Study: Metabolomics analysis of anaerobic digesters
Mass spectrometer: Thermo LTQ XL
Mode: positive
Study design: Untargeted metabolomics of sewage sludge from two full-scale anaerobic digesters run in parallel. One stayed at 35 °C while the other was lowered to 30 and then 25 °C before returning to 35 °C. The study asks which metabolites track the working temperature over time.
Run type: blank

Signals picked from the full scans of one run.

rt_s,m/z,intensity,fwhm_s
951,118.086,2.9e4,13
951,330.897,1.3e4,33
951,166.114,1.3e4,33
951,261.047,1.2e4,17
951,102.033,1.1e4,7
952,200.027,3.4e4,28
952,79.990,1.9e4,12
952,590.425,1.4e4,27
952,286.120,1.2e4,6
952,512.930,1.1e4,21
952,146.099,1.1e4,13
952,233.078,1.0e4,6
953,81.987,5.3e4,12
953,146.094,1.8e4,6
953,286.106,9.1e3,9
953,158.002,8.0e3,5
954,112.895,2.2e4,27
954,452.919,6.4e3,5
956,168.122,9.3e3,14
956,194.668,7.8e3,11
956,286.107,7.7e3,5
957,268.098,1.9e4,9
957,568.331,1.3e4,32
957,139.999,9.7e3,4
958,256.945,1.7e4,13
958,60.057,1.0e4,54
959,159.015,1.1e4,34
959,267.172,8.1e3,10
959,306.264,8.0e3,12
960,232.929,1.7e4,9
960,256.950,1.7e4,33
960,166.114,1.4e4,29
960,164.119,1.3e4,10
960,242.087,1.0e4,36
960,98.965,7.3e3,20
961,274.274,6.5e3,6
962,474.978,1.3e4,9
962,81.988,6.1e4,62
962,139.990,1.3e4,17
962,114.892,8.4e3,19
963,77.071,2.5e4,20
963,655.381,7.8e3,9
964,114.091,2.2e4,12
964,499.373,1.1e4,4
964,163.132,9.8e3,5
964,222.026,9.6e3,13
965,286.120,9.1e3,9
966,98.975,3.2e4,19
966,262.042,1.1e4,7
966,167.110,9.9e3,17
966,146.094,8.9e3,6
967,83.060,9.2e3,20
968,212.086,8.6e3,6
969,59.061,3.0e4,4
969,213.934,2.4e4,12
969,138.938,2.3e4,68
969,158.986,1.7e4,9
969,155.154,1.3e4,28
970,120.966,3.4e4,5
970,112.895,3.1e4,29
970,158.985,2.2e4,16
970,200.042,2.1e4,20
970,330.336,1.5e4,11
970,177.007,1.2e4,44
970,288.117,1.0e4,32
970,411.322,9.9e3,44
970,590.425,7.5e3,7
970,222.005,1.6e4,36
970,80.993,1.1e4,22
970,320.978,1.1e4,12
970,146.099,8.6e3,11
970,185.021,8.6e3,12
970,199.941,7.9e3,15
971,158.012,2.7e5,14
971,277.104,1.2e4,51
971,503.376,1.2e4,17
971,200.032,1.2e4,12
971,274.274,1.0e4,15
971,199.180,1.0e4,9
971,231.945,9.1e3,4
971,124.086,9.0e3,21
971,200.007,8.9e3,11
971,296.927,8.9e3,6
971,414.937,6.5e3,9
972,228.493,1.1e4,16
973,77.071,2.1e4,30
973,306.264,7.3e3,5
973,218.974,7.0e3,12
974,98.975,3.6e4,6
975,158.012,2.3e5,37
975,261.047,1.1e4,16
975,163.132,8.8e3,4
975,98.000,8.6e3,8
975,200.945,6.7e3,10
976,164.106,6.4e4,22
976,200.019,3.7e4,15
976,60.063,3.3e4,30
976,60.045,1.2e4,6
976,104.107,1.1e4,14
977,223.005,1.0e4,7
977,72.879,1.0e4,73
977,59.073,8.9e3,54
977,165.050,8.2e3,9
977,149.023,7.0e3,5
978,124.095,1.7e4,5
978,120.966,1.5e4,6
978,326.066,1.5e4,31
978,200.032,1.2e4,4
978,330.897,9.0e3,31
978,232.929,1.2e4,60
978,207.159,8.7e3,12
978,114.892,8.2e3,14
978,195.122,7.4e3,6
979,256.940,1.1e4,6
979,228.001,7.5e3,12
981,139.990,1.9e4,24
981,358.368,9.8e3,10
982,325.073,1.9e4,16
982,165.965,1.5e4,37
982,419.276,1.4e4,52
982,512.930,9.0e3,6
982,167.110,8.5e3,5
983,286.106,1.1e4,14
985,183.061,1.5e4,12
985,164.098,1.2e4,4
985,75.099,6.1e3,7
985,164.095,6.0e3,4
986,261.047,1.2e4,5
986,218.974,1.0e4,24
986,330.336,9.3e3,14
986,268.103,8.7e3,14
986,277.104,1.5e4,15
986,200.014,1.3e4,7
986,164.118,1.2e4,7
986,98.000,9.5e3,22
986,164.120,8.2e3,12
986,146.099,7.2e3,11
986,257.976,5.8e3,5
987,208.990,9.9e3,23
987,200.945,6.4e3,5
988,98.975,2.9e4,7
988,463.302,1.4e4,23
988,164.079,1.2e4,17
988,302.305,7.2e3,9
989,172.152,1.1e4,6
989,139.988,8.6e3,16
990,165.109,1.8e5,19
991,59.061,4.5e4,12
991,200.027,4.2e4,20
991,200.017,3.3e4,5
991,321.131,1.1e4,36
992,193.143,1.2e4,28
992,568.330,1.2e4,10
993,158.996,3.7e5,4
993,74.096,1.4e5,150
993,158.000,8.9e3,8
993,123.093,8.6e3,8
994,130.159,8.7e4,439
994,287.116,7.4e4,28
994,114.893,9.8e3,14
994,164.140,1.3e4,36
994,164.079,1.1e4,17
995,507.328,1.2e4,21
996,242.284,6.7e4,323
996,523.302,6.6e4,44
996,458.346,4.0e4,8
996,112.895,3.0e4,51
996,268.097,2.8e4,6
996,139.992,2.8e4,4
996,158.984,2.8e4,5
996,279.159,2.7e4,16
996,256.952,2.6e4,5
996,435.252,2.1e4,6
996,194.667,1.7e4,6
996,66.149,1.7e4,163
996,146.093,1.6e4,7
996,124.087,1.5e4,4
996,391.284,1.5e4,21
996,199.001,1.5e4,6
996,159.015,1.3e4,24
996,98.965,1.3e4,9
996,157.997,1.2e4,13
996,199.180,1.0e4,13
998,355.944,1.1e4,12
999,158.996,3.1e5,11
999,196.952,2.9e5,68
999,200.019,3.2e4,20
999,98.975,2.4e4,6
999,326.067,2.0e4,4
999,149.117,6.6e3,11
1000,358.368,8.8e3,11
1001,155.154,1.3e4,40
1001,356.472,1.2e4,5
1001,139.993,9.6e3,7
1001,365.157,9.5e3,5
1002,112.896,2.4e4,13
1002,158.985,2.0e4,12
1002,117.113,1.7e4,14
1002,165.116,9.1e3,16
1002,59.047,8.3e3,4
1002,165.050,8.0e3,7
1002,391.224,7.6e3,11
1002,288.117,7.4e3,12
1002,452.919,8.4e3,6
1002,164.121,7.4e3,10
1002,286.106,7.0e3,7
1003,198.950,1.6e4,19
1003,146.094,1.3e4,12
1003,163.132,9.9e3,6
1003,164.124,8.0e3,6
1004,200.013,1.0e4,20
1006,114.091,2.4e4,33
1006,124.087,9.1e3,25
1006,172.152,6.0e3,14
1007,158.996,3.6e5,7
1007,59.061,2.4e4,5
1007,199.180,9.4e3,7
1008,480.280,1.6e4,20
1008,200.042,1.6e4,25
1008,199.001,1.2e4,15
1008,572.941,8.5e3,6
1008,207.159,8.3e3,9
1008,306.264,7.4e3,10
1008,111.091,7.1e3,7
1009,287.117,8.7e4,26
1009,77.071,2.9e4,9
1009,176.139,2.2e4,31
1009,104.107,1.6e4,37
1009,172.907,1.1e4,28
1009,242.087,1.1e4,18
1009,98.965,8.9e3,4
1010,81.520,1.3e4,32
1010,177.007,9.6e3,12
1010,274.274,9.3e3,23
1010,256.939,1.6e4,14
1010,159.999,1.3e4,20
1010,109.076,1.2e4,14
1010,158.002,7.8e3,7
1011,200.014,1.2e4,15
1011,164.099,9.7e3,17
1011,131.162,9.3e3,23
1011,83.060,8.9e3,19
1011,459.351,8.9e3,14
1011,164.120,7.2e3,6
1012,158.012,1.7e5,52
1012,328.321,1.2e4,8
1012,165.050,1.0e4,12
1013,181.030,9.5e3,5
1014,158.986,1.6e4,22
1014,288.118,9.3e3,11
1014,100.112,7.2e3,12
1015,150.094,1.2e4,28
1016,503.376,1.0e4,13
1016,241.000,9.6e3,7
1016,69.044,8.2e3,11
1017,204.995,2.7e4,34
1017,200.019,2.6e4,28
1017,435.250,2.2e4,36
1017,167.964,1.7e4,52
1017,277.477,1.4e4,8
1017,277.104,1.1e4,18
1017,568.332,1.1e4,22
1017,72.879,9.2e3,35
1017,267.171,8.5e3,10
1017,218.974,8.1e3,11
1017,158.981,6.8e3,10
1018,358.368,8.0e3,6
1018,256.949,1.5e4,21
1018,197.955,1.4e4,12
1018,590.425,1.4e4,45
1018,105.042,9.5e3,9
1019,268.103,1.0e4,12
1020,114.091,1.9e4,12
1020,146.094,1.3e4,27
1020,167.110,9.5e3,5
1020,185.021,7.5e3,14
1020,289.113,5.7e3,8
1021,199.180,9.8e3,10
1021,259.060,6.2e3,4
1022,98.975,2.4e4,10
1022,325.073,1.8e4,18
1022,165.115,1.0e4,8
1023,200.013,1.1e4,18
1024,164.104,2.2e4,21
1024,206.992,1.3e4,35
1025,287.116,6.3e4,8
1025,117.113,2.1e4,14
1025,302.305,9.8e3,9
1025,139.992,9.4e3,9
1025,83.060,8.9e3,11
1025,107.055,6.8e3,11
1026,146.980,2.3e4,28
1026,168.123,1.0e4,22
1026,59.062,7.8e3,6
1027,146.093,2.6e4,9
1027,321.131,1.2e4,12
1027,194.665,8.6e3,34
1027,98.975,2.4e4,4
1027,158.001,7.6e3,9
1027,98.965,6.1e3,17
1028,166.114,2.0e4,7
1028,256.952,1.2e4,23
1028,256.947,9.8e3,15
1028,157.997,7.2e3,8
1029,163.132,9.1e3,20
1030,223.005,8.2e3,45
1030,547.403,7.8e3,12
1031,98.975,2.2e4,5
1031,198.950,1.5e4,79
1031,286.106,1.0e4,14
1031,274.274,1.0e4,21
1032,455.347,1.5e4,24
1032,358.012,1.3e4,8
1032,124.087,1.1e4,18
1032,164.140,8.5e3,6
1032,191.022,8.5e3,56
1032,289.113,7.7e3,15
1033,241.528,1.0e4,23
1034,181.979,6.8e3,10
1035,183.047,1.6e4,13
1035,370.295,2.2e4,11
1035,177.007,1.3e4,20
1035,568.332,1.2e4,21
1035,590.425,1.1e4,50
1035,243.287,1.1e4,8
1035,200.030,1.1e4,12
1035,306.263,9.3e3,21
1035,105.042,8.7e3,12
1035,198.483,7.8e3,8
1036,164.103,3.0e4,14
1036,98.975,1.8e4,4
1036,277.478,1.2e4,25
1036,200.013,9.4e3,15
1037,151.096,1.8e4,12
1037,330.337,9.7e3,30
1037,165.050,8.5e3,11
1037,302.305,8.3e3,14
1037,167.110,8.1e3,12
1037,56.049,6.5e3,4
1038,287.116,7.5e4,12
1038,124.095,3.1e4,17
1038,164.118,1.3e4,23
1038,83.060,1.0e4,45
1038,358.368,7.6e3,18
1039,268.097,1.7e4,20
1039,118.086,1.7e4,4
1040,325.072,1.1e4,7
1040,201.020,8.0e3,14
1041,474.974,1.2e4,30
1041,146.099,1.1e4,16
1041,267.171,9.4e3,17
1041,193.143,9.2e3,10
1041,72.879,6.4e3,16
1042,64.015,1.7e5,35
1042,163.968,2.9e4,48
1042,98.975,1.7e4,7
1042,139.992,8.5e3,12
1042,547.403,7.1e3,5
1043,298.994,1.3e4,11
1043,98.965,7.9e3,12
1043,391.225,5.3e3,9
1043,112.895,2.5e4,46
1043,104.107,1.2e4,30
1043,328.321,9.0e3,7
1044,325.072,2.2e4,7
1044,307.488,1.2e4,33
1044,166.113,1.1e4,14
1044,256.951,1.0e4,7
1045,98.975,1.8e4,4
1045,208.990,1.0e4,24
1045,172.908,7.9e3,4
1046,200.017,1.2e4,5
1046,199.001,9.8e3,53
1046,503.377,8.3e3,14
1046,143.994,8.2e3,8
1047,255.990,1.1e4,6
1047,507.328,1.1e4,32
1048,165.109,1.9e5,13
1048,158.985,1.6e4,17
1048,164.080,1.5e4,28
1048,114.892,1.3e4,44
1048,242.087,1.2e4,86
1048,164.140,1.2e4,29
1048,232.929,1.0e4,5
1048,241.528,1.0e4,10
1048,243.287,8.3e3,11
1049,200.018,2.7e4,11
1050,200.027,2.5e4,30
1051,98.975,3.0e4,5
1051,90.526,9.7e3,10
1051,356.472,9.6e3,21
1052,118.086,1.7e4,9
1052,207.159,8.0e3,11
1053,164.106,6.1e4,20
1053,474.974,9.7e3,14
1053,277.478,9.6e3,9
1053,195.122,6.9e3,11
1054,612.359,6.7e3,10
1055,164.105,5.0e4,5
1055,330.336,1.1e4,13
